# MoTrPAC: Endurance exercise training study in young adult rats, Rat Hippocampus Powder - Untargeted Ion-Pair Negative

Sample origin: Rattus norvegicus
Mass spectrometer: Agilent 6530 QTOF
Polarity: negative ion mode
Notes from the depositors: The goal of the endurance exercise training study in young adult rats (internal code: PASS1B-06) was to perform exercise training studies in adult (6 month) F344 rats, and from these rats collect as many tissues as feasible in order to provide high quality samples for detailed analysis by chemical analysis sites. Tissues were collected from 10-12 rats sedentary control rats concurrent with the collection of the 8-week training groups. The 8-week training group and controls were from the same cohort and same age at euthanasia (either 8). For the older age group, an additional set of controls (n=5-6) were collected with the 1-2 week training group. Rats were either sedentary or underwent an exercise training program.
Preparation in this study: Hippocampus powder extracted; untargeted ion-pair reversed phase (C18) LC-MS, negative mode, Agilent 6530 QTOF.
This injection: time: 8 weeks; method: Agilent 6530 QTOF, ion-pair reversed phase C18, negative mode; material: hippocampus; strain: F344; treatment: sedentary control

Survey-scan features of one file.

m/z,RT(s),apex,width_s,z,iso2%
566.382,952,2.0e3,10,1,-
610.369,952,1.6e3,11,-,-
569.358,953,3.9e3,8,-,-
611.371,953,3.0e3,9,1,-
877.499,953,2.1e3,7,-,-
712.440,953,1.3e3,9,1,-
692.447,953,1.2e3,6,-,-
450.299,953,1.2e3,6,-,-
665.093,953,1.0e3,12,-,-
898.504,953,9.8e2,12,-,-
433.333,953,9.8e2,8,-,-
715.417,954,2.6e3,10,1,-
907.529,954,1.7e3,18,-,-
755.446,954,1.6e3,7,1,-
1039.232,954,9.6e2,15,-,-
701.399,955,1.8e3,10,1,-
949.537,956,1.0e3,13,-,-
736.056,956,9.4e2,22,-,-
820.220,957,4.6e3,6,1,-
905.198,957,4.3e3,5,1,-
990.175,957,3.6e3,6,1,-
552.351,957,3.1e3,8,1,-
562.356,957,3.0e3,7,1,-
1075.153,957,2.6e3,7,1,-
1160.129,957,2.6e3,7,1,-
574.332,957,2.2e3,9,-,-
1150.695,957,1.6e3,7,1,47
961.626,957,1.0e3,4,-,-
472.004,957,9.8e2,25,-,-
829.265,957,9.5e2,7,-,-
1106.668,958,3.5e3,6,1,-
349.242,958,1.8e3,5,-,-
1103.697,958,1.3e3,8,1,-
905.514,958,1.2e3,15,1,-
644.315,958,1.1e3,8,-,-
491.323,958,1.1e3,80,-,-
1012.181,958,9.7e2,4,-,-
1062.644,959,4.0e3,7,1,19
1088.652,959,2.6e3,5,1,-
1059.670,959,2.1e3,7,1,37
283.265,959,1.8e3,14,-,-
789.445,959,1.4e3,5,-,-
1173.628,959,1.4e3,9,-,-
647.290,959,1.3e3,8,-,-
1018.617,960,4.9e3,8,1,28
1003.672,960,3.4e3,6,1,-
1015.642,960,2.8e3,7,1,25
749.359,960,2.2e3,9,1,-
568.366,960,1.7e3,8,-,-
1105.737,960,1.6e3,6,1,-
837.309,960,1.1e3,15,-,-
834.336,960,9.9e2,12,1,-
1066.673,960,9.8e2,6,1,-
752.333,961,2.5e3,10,1,-
143.992,961,1.9e3,6,-,-
746.383,961,1.3e3,10,1,-
495.301,961,1.2e3,19,-,-
1051.517,961,9.8e2,11,-,-
971.615,962,4.1e3,8,1,-
305.248,962,2.8e3,7,-,-
1019.663,962,2.4e3,4,-,-
508.340,962,2.0e3,10,1,-
611.525,962,1.5e3,5,-,-
1022.648,962,1.4e3,8,1,-
1190.721,962,1.0e3,4,-,-
922.285,962,1.0e3,11,-,-
926.265,963,4.7e3,11,1,-
860.600,963,4.3e3,6,1,-
863.576,963,4.2e3,6,1,21
504.217,963,3.7e3,7,1,-
927.588,963,3.7e3,8,1,33
501.243,963,3.1e3,6,1,-
811.677,963,2.6e3,6,1,-
583.466,963,2.2e3,4,-,-
507.191,963,2.2e3,7,-,-
945.577,963,1.8e3,6,-,-
1123.809,963,1.7e3,5,-,-
923.866,963,1.5e3,5,-,-
893.681,963,1.5e3,4,-,-
697.461,963,1.3e3,9,-,-
1056.818,963,1.1e3,4,1,-
1167.835,963,1.1e3,5,-,-
510.167,963,1.0e3,7,-,-
583.247,963,9.7e2,7,-,-
933.538,963,9.5e2,32,-,-
930.565,964,4.9e3,7,1,23
883.565,964,4.4e3,6,1,24
618.433,964,4.2e3,6,1,-
1011.243,964,3.2e3,13,1,-
886.543,964,3.1e3,8,-,-
425.188,964,2.9e3,7,-,-
975.639,964,2.7e3,7,1,-
586.220,964,1.9e3,9,-,-
586.529,964,1.8e3,8,-,-
589.195,964,1.8e3,7,-,-
948.552,964,1.7e3,6,1,-
700.434,964,1.5e3,6,-,-
1079.782,964,1.5e3,5,1,-
439.139,964,1.4e3,5,-,-
701.437,964,1.1e3,4,-,-
942.601,964,1.1e3,7,-,-
806.613,964,1.1e3,6,-,-
592.171,964,9.7e2,7,-,-
390.227,964,9.7e2,13,-,-
931.614,965,4.0e3,6,1,-
1096.220,965,2.5e3,13,-,-
978.620,965,2.4e3,7,1,-
506.325,965,2.0e3,9,-,-
1035.754,965,1.6e3,5,1,-
437.144,965,1.6e3,8,-,-
839.537,966,3.7e3,7,1,-
795.511,966,2.8e3,6,1,-
934.595,966,2.7e3,7,1,-
842.512,966,2.3e3,7,-,-
1132.685,966,1.0e3,9,-,-
887.592,967,3.8e3,7,1,-
890.570,967,2.3e3,8,1,-
528.475,967,1.1e3,11,-,-
843.566,968,4.6e3,6,1,17
608.393,968,4.1e3,9,1,-
1044.632,968,2.1e3,8,1,-
846.541,968,2.1e3,9,1,-
696.345,968,1.7e3,8,-,-
866.299,968,1.4e3,9,-,-
751.485,968,1.2e3,9,-,-
781.321,968,1.0e3,11,-,-
449.323,969,4.8e3,5,1,-
799.541,969,3.4e3,8,1,-
1000.605,969,2.5e3,7,1,31
997.629,969,1.8e3,9,1,-
609.484,969,1.5e3,5,-,-
956.579,970,2.2e3,10,1,-
669.460,970,2.1e3,9,-,-
533.207,970,2.0e3,9,1,-
854.626,970,1.5e3,7,1,-
889.592,970,1.5e3,13,-,-
498.245,970,1.3e3,7,-,-
644.448,970,1.3e3,5,-,-
1048.660,970,1.1e3,10,1,-
830.627,970,1.1e3,6,-,-
416.242,971,4.4e3,8,1,-
413.267,971,3.5e3,7,1,-
670.463,971,3.5e3,7,1,-
755.515,971,2.5e3,7,1,-
732.454,971,2.4e3,6,1,-
463.160,971,1.9e3,9,-,-
527.258,971,1.7e3,9,-,-
953.604,971,1.6e3,6,1,-
752.471,971,1.5e3,5,1,-
1004.637,971,1.4e3,6,1,-
641.472,971,1.3e3,9,1,-
717.507,971,1.3e3,5,-,-
950.883,971,1.2e3,10,-,-
802.507,971,9.9e2,6,1,-
667.488,972,4.6e3,6,1,-
530.233,972,2.7e3,10,1,-
611.543,972,2.3e3,8,1,-
909.576,972,2.0e3,8,1,-
912.551,972,1.6e3,10,-,-
957.630,972,1.6e3,7,1,-
889.722,972,1.6e3,5,1,-
711.491,972,1.4e3,4,1,-
612.235,972,1.3e3,8,-,-
618.185,972,1.3e3,5,-,-
949.880,972,1.2e3,12,-,-
720.478,972,1.1e3,6,-,-
536.181,972,9.5e2,9,-,-
451.205,973,3.6e3,8,1,-
615.208,973,1.2e3,7,-,-
913.602,974,2.2e3,7,1,-
908.529,974,1.1e3,16,-,-
916.585,975,2.1e3,7,1,-
866.571,975,9.7e2,5,-,-
974.179,976,2.2e3,8,1,-
872.560,976,1.7e3,5,1,-
719.248,977,4.0e3,7,1,-
634.271,977,3.8e3,8,1,-
804.226,977,2.7e3,9,1,-
889.203,977,2.5e3,9,1,-
546.316,977,2.2e3,9,-,-
435.289,977,2.0e3,8,-,-
1059.158,977,1.8e3,8,-,-
1144.134,977,1.5e3,9,-,-
868.555,977,1.4e3,7,-,-
112.986,977,1.1e3,8,-,-
826.553,977,1.0e3,7,-,-
781.532,978,1.7e3,10,-,-
828.529,978,1.1e3,4,-,-
859.508,978,1.1e3,19,-,-
825.562,979,1.8e3,8,-,-
418.300,979,9.4e2,7,-,-
888.572,980,1.3e3,18,-,-
629.445,980,1.2e3,10,-,-
495.300,980,1.1e3,21,-,-
492.319,981,1.8e3,14,-,-
316.921,981,1.6e3,32,-,-
569.360,981,1.1e3,12,-,-
490.333,982,1.2e3,7,-,-
1049.511,982,1.1e3,12,-,-
405.268,982,1.0e3,8,-,-
782.541,982,9.7e2,8,-,-
810.490,982,9.6e2,10,-,-
444.316,983,2.4e3,7,-,-
401.899,983,2.4e3,34,-,-
1122.996,983,1.6e3,33,-,-
981.957,983,1.0e3,23,-,-
891.536,984,1.1e3,45,-,-
651.077,984,9.5e2,41,-,-
443.247,985,1.3e3,12,-,-
506.242,986,1.2e3,7,-,-
1124.209,986,9.4e2,18,-,-
494.330,987,1.5e3,10,-,-
826.488,987,1.0e3,22,-,-
929.112,987,9.7e2,65,-,-
914.576,987,9.5e2,8,-,-
889.522,988,1.4e3,13,1,-
467.288,989,1.8e3,9,-,-
580.344,989,1.8e3,4,-,-
312.173,989,1.4e3,8,-,-
307.264,989,1.4e3,11,-,-
269.249,989,1.3e3,11,-,-
566.101,989,1.1e3,26,-,-
497.324,989,9.4e2,4,-,-
656.831,990,4.4e3,45,-,-
861.502,990,3.5e3,5,1,23
1158.990,990,1.1e3,8,-,-
1115.503,991,3.4e3,9,2,-
953.042,991,1.7e3,27,-,-
1136.503,991,1.0e3,9,2,-
1083.023,992,3.7e3,10,2,-
931.529,992,1.1e3,32,-,-
1104.027,992,1.0e3,11,2,-
1094.017,993,2.2e3,10,2,-
1038.018,993,1.5e3,38,-,-
1157.991,993,1.4e3,8,2,-
805.567,993,9.5e2,9,-,-
806.616,994,1.8e3,7,-,-
937.578,994,9.8e2,6,-,-
1104.519,995,1.3e3,4,2,-
748.483,996,1.2e3,15,1,-
716.459,997,9.9e2,11,-,-
459.328,998,1.3e3,9,-,-
835.512,998,1.1e3,19,1,-
572.312,999,1.5e3,7,-,-
1076.500,1000,1.0e3,19,-,-
960.595,1002,1.0e3,11,-,-
963.487,1002,9.9e2,29,-,-
878.513,1003,2.0e3,39,-,-
768.524,1003,1.7e3,45,-,-
880.521,1003,1.6e3,47,-,-
850.534,1004,1.2e3,33,-,-
417.323,1005,3.9e3,6,1,-
415.322,1005,1.6e3,5,-,-
651.405,1005,1.3e3,12,1,-
1046.505,1005,1.3e3,38,-,-
934.515,1005,1.2e3,53,-,-
544.281,1006,2.2e3,32,-,-
458.331,1006,1.5e3,9,-,-
963.544,1006,1.1e3,23,-,-
590.390,1006,1.0e3,9,-,-
820.635,1007,1.1e3,11,-,-
638.985,1007,9.5e2,44,-,-
822.569,1009,3.9e3,18,-,-
823.605,1009,2.5e3,21,-,-
878.556,1009,1.2e3,28,-,-
312.174,1009,1.2e3,8,-,-
871.569,1009,1.2e3,22,-,-
782.544,1010,1.5e3,5,-,-
763.590,1010,1.1e3,27,-,-
879.516,1011,1.3e3,16,-,-
736.523,1011,1.0e3,26,1,-
495.300,1011,9.7e2,11,-,-
1094.014,1012,1.3e3,9,-,-
837.559,1012,1.1e3,15,-,-
743.643,1012,9.9e2,16,-,-
1083.024,1013,2.1e3,10,2,-
545.282,1013,1.6e3,14,-,-
1019.497,1013,1.1e3,36,-,-
141.017,1014,1.3e3,9,-,-
1046.648,1014,1.2e3,8,-,-
879.530,1014,1.1e3,25,-,-
474.977,1015,1.1e3,11,-,-
838.559,1015,9.5e2,9,-,-
484.278,1016,1.5e3,11,-,-
848.521,1016,1.0e3,15,-,-
1018.010,1017,2.6e3,9,2,-
885.608,1017,1.7e3,10,-,-
878.562,1017,1.7e3,9,-,-
762.535,1017,1.5e3,15,-,-
705.589,1017,1.3e3,8,-,-
544.421,1017,1.2e3,6,-,-
494.332,1017,1.2e3,7,-,-
1002.623,1017,1.1e3,6,-,-
613.384,1017,1.1e3,14,-,-
1054.231,1017,1.1e3,7,-,-
903.465,1017,1.0e3,8,2,-
846.550,1018,1.6e3,21,-,-
697.484,1018,1.0e3,10,-,-
944.576,1019,1.0e3,19,-,-
1011.857,1021,4.3e3,13,1,43
1029.874,1021,3.5e3,14,1,47
359.296,1021,3.5e3,6,-,-
614.252,1021,2.4e3,9,-,-
507.279,1021,2.3e3,9,1,-
753.524,1021,2.2e3,6,1,-
617.226,1021,1.9e3,11,-,-
611.275,1021,1.5e3,6,-,-
699.228,1021,1.3e3,11,-,-
620.200,1021,1.3e3,8,-,-
529.273,1022,4.4e3,9,1,-
425.276,1022,4.3e3,10,1,22
649.526,1022,3.9e3,8,1,36
895.771,1022,3.7e3,7,1,-
613.559,1022,3.7e3,9,1,-
535.222,1022,3.0e3,10,1,-
756.498,1022,2.7e3,7,1,-
465.175,1022,2.5e3,8,1,28
428.252,1022,2.2e3,14,-,-
510.255,1022,2.1e3,10,1,-
873.776,1022,1.8e3,7,1,45
431.226,1022,1.6e3,11,-,-
955.655,1022,1.5e3,9,-,-
429.253,1022,1.4e3,11,-,-
977.776,1022,1.1e3,7,-,-
623.574,1022,1.1e3,5,-,-
985.830,1022,1.1e3,9,1,-
1042.843,1022,1.0e3,11,-,-
561.488,1022,9.9e2,11,-,-
652.505,1023,2.4e3,8,1,-
734.506,1023,2.2e3,9,1,-
1014.814,1023,1.5e3,6,1,-
889.524,1023,1.4e3,14,-,-
538.196,1023,1.3e3,12,-,-
639.399,1023,1.3e3,21,-,-
759.475,1023,1.2e3,7,-,-
959.632,1023,1.0e3,10,-,-
702.204,1023,9.4e2,7,-,-
774.586,1024,2.1e3,45,-,-
803.613,1024,1.3e3,15,-,-
937.978,1025,2.4e3,9,-,-
947.970,1025,2.1e3,10,2,-
731.531,1026,1.3e3,10,-,-
958.966,1027,1.6e3,12,2,-
957.475,1027,1.2e3,9,2,-
513.229,1027,1.2e3,18,-,-
937.479,1028,2.2e3,8,1,-
394.258,1028,1.8e3,7,-,-
593.549,1028,1.5e3,6,-,-
572.314,1028,1.2e3,11,-,-
564.345,1029,4.4e3,7,1,-
886.580,1029,2.1e3,27,-,-
391.284,1029,2.0e3,7,-,-
862.624,1029,1.3e3,19,-,-
959.966,1029,1.3e3,6,-,-
977.912,1030,2.2e3,7,1,38
783.548,1030,1.7e3,7,1,-
836.612,1030,1.1e3,8,-,-
473.287,1030,1.0e3,5,-,-
852.504,1030,1.0e3,32,-,-
776.595,1030,1.0e3,9,-,-
1095.024,1031,4.5e3,9,2,-
1158.999,1031,2.6e3,10,2,-
1105.038,1031,2.3e3,13,2,-
803.619,1031,2.0e3,4,-,-
312.172,1031,1.2e3,21,-,-
1180.001,1031,9.6e2,6,2,-
878.661,1032,1.6e3,16,-,-
910.647,1032,1.1e3,25,-,-
707.561,1032,9.9e2,13,-,-
857.564,1032,9.6e2,5,-,-
1137.513,1033,1.9e3,10,2,-
495.299,1033,1.0e3,22,-,-
850.532,1033,9.6e2,11,-,-
446.332,1034,2.4e3,8,1,-
762.582,1035,3.0e3,49,-,-
491.321,1035,1.1e3,20,-,-
409.312,1036,3.8e3,8,1,-
954.652,1036,1.6e3,43,-,-
472.346,1037,3.7e3,7,1,-
878.512,1037,2.2e3,12,-,-
396.146,1037,1.2e3,49,-,-
862.569,1037,1.1e3,10,-,-
798.529,1037,1.0e3,9,1,-
743.645,1038,1.8e3,25,-,-
469.029,1038,1.6e3,30,-,-
713.627,1038,1.3e3,22,-,-
557.323,1038,1.0e3,7,-,-
863.488,1039,3.4e3,8,-,-
858.554,1039,1.2e3,21,-,-
780.517,1040,1.2e3,9,-,-
1087.524,1040,9.8e2,11,-,-
878.526,1041,2.6e3,13,-,-
390.001,1041,1.2e3,27,-,-
960.603,1041,1.2e3,23,-,-
776.580,1041,1.2e3,10,-,-
717.593,1041,9.4e2,10,-,-
311.169,1042,4.7e3,56,-,-
744.606,1042,3.0e3,15,-,-
847.560,1042,1.6e3,30,-,-
494.330,1042,1.3e3,24,-,-
